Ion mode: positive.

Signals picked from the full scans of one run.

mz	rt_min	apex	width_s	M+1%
144.986	8.81	6.0e0	5	-
128.954	8.82	8.3e1	5	9
141.962	8.82	6.6e1	5	-
286.882	8.82	7.1e0	5	-
112.960	8.83	2.4e1	12	-
125.974	8.84	9.1e0	6	-
130.971	8.85	7.8e1	31	-
156.969	8.85	1.4e1	4	-
102.515	8.85	3.0e0	4	-
110.024	8.85	3.6e1	8	-
115.966	8.85	3.2e1	15	-
453.763	8.85	5.1e0	4	-
113.965	8.88	8.5e1	14	-
149.956	8.88	1.0e1	4	-
111.982	8.89	3.2e1	4	-
114.976	8.90	1.6e1	4	-
139.987	8.90	3.3e1	5	-
259.893	8.90	1.0e1	4	-
159.967	8.91	1.7e1	7	-
111.522	8.92	2.4e1	12	-
171.998	8.92	1.8e1	4	-
110.517	8.93	4.1e0	3	-
186.964	8.95	7.5e1	13	-
141.966	8.96	8.3e1	5	-
117.957	8.96	1.5e1	4	-
176.973	8.97	9.1e0	5	-
124.963	8.98	5.3e0	6	-
154.997	8.99	2.7e1	5	-
141.961	9.00	6.2e1	6	-
167.993	9.00	6.1e0	5	-
149.942	9.00	5.1e0	4	-
313.285	9.02	1.4e1	5	-
117.946	9.02	9.7e0	5	-
128.956	9.03	9.1e1	18	-
143.963	9.03	2.1e1	11	-
185.003	9.04	1.6e1	5	-
112.016	9.05	8.0e1	20	-
258.896	9.05	1.9e1	5	-
126.962	9.07	1.3e1	3	-
153.015	9.07	7.1e0	2	-
288.298	9.07	6.8e1	5	-
102.092	9.07	8.1e0	5	-
127.038	9.09	2.0e1	3	-
141.008	9.09	9.3e0	4	-
163.101	9.09	9.2e0	5	-
387.958	9.09	8.1e0	5	-
419.225	9.10	8.2e1	8	-
369.178	9.11	9.7e1	6	-
827.259	9.11	4.4e1	4	-
321.041	9.11	3.0e1	5	-
406.200	9.11	2.4e1	5	-
281.108	9.12	1.0e2	6	-
147.068	9.12	3.7e1	7	-
490.082	9.12	1.4e1	4	-
826.266	9.12	8.7e1	4	-
235.019	9.12	2.6e1	4	-
811.328	9.12	2.3e1	6	-
163.073	9.12	1.2e1	4	-
155.979	9.13	1.6e1	5	-
114.966	9.13	7.5e0	8	-
277.011	9.13	5.1e0	5	-
221.048	9.14	1.3e1	4	-
142.977	9.14	9.7e0	4	-
242.890	9.16	7.1e0	3	-
112.517	9.17	1.0e1	4	-
113.025	9.18	8.1e0	5	-
113.967	9.18	8.5e1	21	-
128.950	9.18	5.5e1	3	-
165.987	9.18	1.3e1	7	-
539.194	9.20	8.1e0	5	-
131.976	9.20	5.0e0	5	-
169.984	9.21	2.7e1	4	-
101.010	9.21	4.3e0	3	-
449.270	9.22	2.3e1	3	-
113.017	9.22	1.3e1	7	-
102.088	9.22	4.1e0	4	-
141.967	9.23	8.2e1	6	-
110.019	9.23	4.2e1	18	-
111.519	9.23	1.6e1	4	-
172.972	9.24	9.9e0	4	-
147.973	9.24	8.4e0	4	-
128.953	9.26	6.8e1	9	-
114.973	9.26	1.2e1	3	-
141.961	9.27	7.8e1	7	-
117.966	9.27	1.6e1	3	-
449.253	9.28	2.1e1	5	-
485.299	9.29	2.1e1	3	-
165.993	9.29	8.1e0	4	-
100.957	9.29	4.1e0	6	-
125.966	9.30	7.1e0	4	-
110.021	9.32	4.1e1	8	-
139.992	9.32	3.8e1	12	-
147.968	9.32	9.1e0	2	-
114.984	9.32	6.1e0	3	-
159.968	9.34	2.0e1	3	-
113.963	9.34	7.0e1	4	-
149.957	9.37	7.6e0	6	-
114.968	9.38	1.5e1	3	-
450.262	9.38	9.1e0	5	-
117.933	9.38	8.1e0	4	-
102.511	9.39	4.1e0	5	-
110.015	9.39	3.2e1	5	-
140.993	9.39	1.5e1	7	-
111.982	9.41	3.0e1	4	-
172.989	9.41	1.1e1	4	-
126.986	9.41	5.2e0	4	-
112.019	9.43	6.2e1	5	-
457.230	9.43	5.1e0	5	-
128.954	9.45	7.5e1	7	-
186.963	9.45	6.6e1	10	-
169.986	9.45	2.2e1	4	-
157.996	9.45	6.1e0	5	-
111.523	9.45	2.6e1	7	-
275.890	9.45	9.1e0	3	-
201.012	9.47	1.0e1	6	-
127.975	9.47	1.0e1	4	-
100.019	9.47	7.1e0	5	-
143.955	9.49	1.7e1	4	-
115.967	9.50	3.3e1	23	-
140.965	9.52	1.7e1	4	-
165.993	9.52	9.1e0	4	-
139.989	9.53	3.3e1	5	-
184.984	9.53	2.7e1	6	-
101.011	9.53	5.1e0	6	-
114.078	9.54	8.1e0	4	-
126.977	9.54	4.9e0	4	-
199.993	9.55	1.2e1	5	-
169.977	9.56	2.0e1	4	-
113.025	9.56	6.8e0	4	-
153.990	9.56	9.8e0	3	-
100.507	9.57	3.6e1	9	-
541.159	9.57	4.2e0	5	-
111.520	9.58	2.5e1	5	-
117.949	9.58	1.3e1	5	-
141.964	9.59	8.2e1	25	-
112.967	9.60	1.8e1	5	-
184.990	9.61	2.5e1	5	-
275.190	9.61	9.1e0	5	-
194.118	9.62	1.2e1	3	-
114.974	9.62	1.0e1	3	-
117.928	9.62	4.2e0	7	-
153.986	9.63	9.3e0	5	-
101.005	9.64	5.1e0	6	-
169.980	9.65	2.8e1	5	-
113.014	9.65	1.9e1	3	-
171.991	9.65	1.2e1	4	-
157.994	9.65	1.0e1	3	-
102.035	9.65	4.1e0	4	-
140.995	9.67	1.9e1	4	-
117.956	9.67	1.7e1	6	-
115.968	9.67	3.5e1	11	-
468.292	9.69	2.0e1	7	-
113.019	9.70	8.3e0	3	-
128.956	9.71	7.3e1	7	-
153.980	9.71	1.5e1	6	-
145.956	9.71	1.5e1	4	-
467.273	9.72	6.3e1	4	-
131.968	9.72	6.1e0	4	-
113.966	9.73	8.3e1	36	-
110.018	9.74	4.6e1	17	-
139.988	9.74	3.4e1	5	-
313.283	9.76	2.6e1	5	-
126.963	9.77	9.1e0	8	-
117.954	9.78	1.3e1	5	-
139.025	9.78	8.1e0	4	-
109.024	9.78	3.0e0	5	-
153.987	9.78	1.4e1	5	-
128.953	9.79	8.0e1	12	-
130.972	9.79	6.5e1	4	-
337.267	9.79	1.4e1	4	-
113.010	9.79	1.4e1	2	-
131.936	9.79	3.6e0	3	-
140.996	9.80	1.2e1	5	-
167.993	9.80	3.0e0	4	-
467.278	9.81	4.5e1	5	-
182.981	9.81	2.9e1	6	-
114.962	9.81	7.1e0	4	-
127.971	9.81	6.1e0	5	-
163.103	9.81	5.1e0	7	-
115.961	9.82	3.1e1	3	-
143.964	9.82	2.8e1	9	-
145.958	9.82	1.1e1	4	-
507.280	9.83	2.1e1	3	-
159.972	9.83	2.0e1	2	-
112.510	9.83	8.0e0	3	-
114.970	9.84	1.4e1	9	-
183.085	9.86	8.7e1	4	-
110.019	9.86	4.3e1	8	-
184.985	9.86	3.5e1	6	-
171.143	9.87	5.1e0	6	-
183.088	9.89	6.6e1	4	-
171.997	9.90	1.6e1	3	-
111.522	9.91	2.7e1	4	-
100.508	9.92	3.2e1	35	-
143.960	9.92	2.5e1	3	-
101.073	9.92	1.2e1	9	-
467.273	9.94	3.6e1	3	-
141.965	9.94	8.0e1	24	-
130.972	9.95	6.3e1	15	-
110.516	9.95	7.4e0	4	-
115.967	9.96	3.3e1	21	-
449.296	9.96	1.1e1	3	-
223.999	9.97	9.1e0	6	-
100.015	9.97	9.1e0	6	-
101.499	9.98	3.0e0	4	-
110.522	10.00	5.6e0	5	-
127.979	10.00	5.1e0	4	-
170.985	10.00	4.1e0	4	-
159.968	10.00	2.1e1	4	-
113.014	10.00	1.6e1	8	-
149.969	10.00	1.1e1	3	-
117.976	10.01	7.1e0	4	-
128.955	10.02	6.9e1	11	-
544.301	10.02	6.1e0	3	-
119.087	10.03	1.4e1	3	-
112.958	10.03	1.2e1	2	-
135.076	10.04	7.1e0	9	-
138.988	10.04	6.7e0	5	-
154.996	10.05	2.8e1	5	-
460.274	10.05	5.9e1	7	-
111.524	10.05	2.6e1	10	-
114.076	10.05	1.8e1	4	-
140.950	10.05	6.2e0	5	-
319.312	10.06	1.1e1	6	-
245.866	10.06	5.1e0	5	-
142.978	10.07	1.9e1	5	-
125.963	10.07	5.1e0	5	-
143.993	10.08	8.7e0	4	-
126.961	10.08	8.4e0	4	-
204.958	10.09	8.1e0	3	-
449.260	10.10	1.2e1	3	-
143.962	10.11	2.7e1	13	-
112.956	10.11	1.7e1	4	-
468.284	10.11	7.1e0	3	-
112.017	10.12	9.5e1	39	-
110.020	10.12	4.6e1	25	-
169.979	10.12	2.7e1	4	-
347.288	10.12	1.5e1	3	-
184.996	10.13	3.0e1	5	-
171.996	10.13	1.9e1	5	-
101.070	10.13	1.4e1	2	-
143.967	10.15	2.7e1	7	-
523.256	10.15	1.1e1	5	-
114.070	10.16	7.8e0	3	-
346.299	10.16	7.0e1	5	-
130.969	10.16	5.3e1	4	-
243.877	10.16	8.1e0	6	-
102.027	10.16	5.9e0	7	-
100.007	10.17	9.8e0	8	-
112.518	10.18	1.7e1	7	-
167.981	10.18	6.1e0	4	-
154.991	10.19	3.4e1	7	-
141.002	10.19	1.9e1	3	-
101.501	10.20	7.1e0	4	-
111.116	10.20	3.0e0	6	-
119.963	10.21	3.0e0	5	-
145.940	10.22	1.9e1	5	-
166.977	10.22	4.1e0	4	-
103.959	10.22	4.1e0	5	-
114.018	10.22	6.2e0	4	-
117.963	10.23	1.7e1	6	-
415.216	10.23	1.6e1	5	-
191.181	10.24	4.2e1	5	-
346.296	10.25	1.1e2	8	-
381.258	10.25	3.7e1	3	-
142.957	10.25	8.0e0	4	-
135.121	10.26	4.6e1	13	-
112.957	10.27	9.1e0	6	-
285.132	10.27	2.1e1	5	-
767.278	10.27	1.7e1	3	-
1370.787	10.27	1.4e1	5	-
125.966	10.27	6.5e0	4	-
660.369	10.28	7.4e1	7	-
779.302	10.29	1.8e1	4	-
153.131	10.29	9.1e0	4	-
677.384	10.30	8.1e1	6	38
1043.475	10.30	7.1e0	4	-
354.279	10.31	1.0e2	3	-
741.255	10.31	1.4e1	3	-
101.071	10.31	1.4e1	5	-
303.867	10.31	1.0e1	5	-
170.011	10.31	6.1e0	3	-
243.214	10.32	2.5e1	7	-
100.012	10.33	1.1e1	5	-
701.366	10.33	4.7e1	4	-
113.017	10.33	1.6e1	7	-
102.099	10.33	6.9e0	5	-
115.961	10.35	3.0e1	5	-
575.284	10.35	2.1e1	6	-
241.887	10.36	2.5e1	5	-
142.971	10.36	1.3e1	6	-
139.991	10.37	4.5e1	12	-
381.272	10.38	5.4e1	3	-
571.244	10.38	3.9e1	6	-
704.322	10.38	3.9e1	5	-
696.404	10.38	3.1e1	6	-
114.975	10.38	1.1e1	6	-
734.241	10.39	8.1e0	5	-
114.079	10.39	7.8e0	8	-
1033.508	10.39	6.1e0	5	-
261.223	10.40	7.2e1	4	-
111.520	10.40	3.3e1	9	-
460.227	10.40	1.4e1	4	-
102.089	10.40	6.1e0	3	-
149.956	10.42	6.1e0	7	-
141.000	10.43	2.7e1	5	-
109.019	10.43	4.1e0	4	-
110.019	10.43	4.2e1	11	-
115.965	10.43	3.4e1	9	-
141.967	10.44	9.4e1	6	-
492.271	10.44	7.2e1	5	-
110.521	10.44	5.6e0	4	-
100.010	10.45	8.9e0	6	-
149.034	10.45	7.1e0	4	-
240.098	10.46	2.1e1	3	-
112.518	10.47	1.7e1	9	-
130.969	10.48	4.6e1	9	-
101.070	10.48	1.0e1	4	-
346.273	10.48	8.1e0	4	-
113.017	10.49	2.0e1	2	-
141.962	10.49	6.6e1	5	-
140.991	10.50	2.0e1	6	-
145.974	10.50	8.2e0	4	-
139.990	10.51	4.8e1	4	-
277.161	10.52	9.0e0	5	-
336.269	10.53	2.0e1	4	-
111.517	10.53	1.6e1	3	-
696.428	10.54	2.7e1	4	-
181.126	10.54	2.5e1	2	-
355.273	10.54	1.9e1	4	-
695.401	10.54	1.0e2	10	-
261.223	10.55	7.5e1	8	22
705.316	10.55	4.1e1	4	-
368.639	10.55	1.5e1	5	-
358.143	10.55	9.8e0	4	-
354.279	10.56	1.0e2	4	-
677.380	10.56	3.2e1	7	-
497.315	10.57	4.3e1	4	-
112.514	10.57	1.3e1	5	-
569.243	10.58	2.4e1	9	-
261.227	10.59	7.2e1	6	-
143.962	10.60	2.6e1	4	-
169.980	10.60	1.8e1	7	-
100.012	10.60	1.3e1	6	-
367.150	10.61	6.2e1	9	-
130.970	10.61	4.3e1	4	-
112.961	10.61	1.5e1	6	-
114.975	10.62	1.3e1	6	-
113.968	10.63	6.6e1	5	-
139.990	10.63	3.9e1	4	-
110.017	10.64	5.3e1	10	-
664.187	10.65	7.7e0	5	-
366.153	10.65	2.1e1	4	-
127.969	10.65	6.8e0	6	-
568.267	10.65	4.8e0	3	-
128.954	10.66	6.1e1	28	-
571.221	10.66	1.1e1	5	-
477.279	10.67	8.0e1	6	-
286.118	10.67	1.4e1	5	-
138.989	10.67	5.1e0	4	-
112.016	10.68	1.0e2	36	-
186.967	10.68	5.4e1	9	-
130.972	10.69	5.7e1	4	-
492.274	10.69	3.3e1	6	-
154.985	10.69	2.3e1	4	-
113.016	10.69	1.9e1	5	-
117.969	10.69	1.0e1	6	-
101.501	10.69	1.0e1	5	-
114.970	10.69	9.1e0	3	-
111.984	10.70	2.1e1	5	-
159.971	10.70	1.4e1	3	-
113.965	10.71	6.9e1	11	-
112.015	10.73	1.0e2	6	-
111.523	10.73	2.4e1	9	-
110.021	10.74	5.6e1	11	-
182.982	10.74	3.0e1	3	-
303.936	10.74	4.1e0	4	-
130.969	10.75	4.4e1	3	-
574.220	10.75	1.1e1	6	-
240.108	10.75	6.1e0	4	-
595.298	10.76	4.3e1	8	-
156.983	10.76	2.1e1	3	-
142.994	10.76	1.3e1	4	-
145.961	10.77	1.4e1	4	-
335.262	10.78	9.5e1	7	-
115.967	10.78	3.2e1	9	-
540.318	10.78	2.8e1	3	-
154.992	10.78	2.5e1	10	-
117.966	10.78	1.2e1	4	-
521.349	10.78	8.1e0	4	-
145.953	10.79	1.9e1	5	-
163.996	10.79	9.1e0	7	-
130.971	10.80	4.5e1	5	-
493.285	10.80	1.0e1	4	-
110.526	10.80	7.1e0	3	-
109.022	10.81	4.8e0	11	-
172.002	10.82	1.2e1	5	-
158.002	10.82	5.1e0	4	-
139.990	10.83	4.9e1	8	-
112.520	10.83	2.7e1	14	-
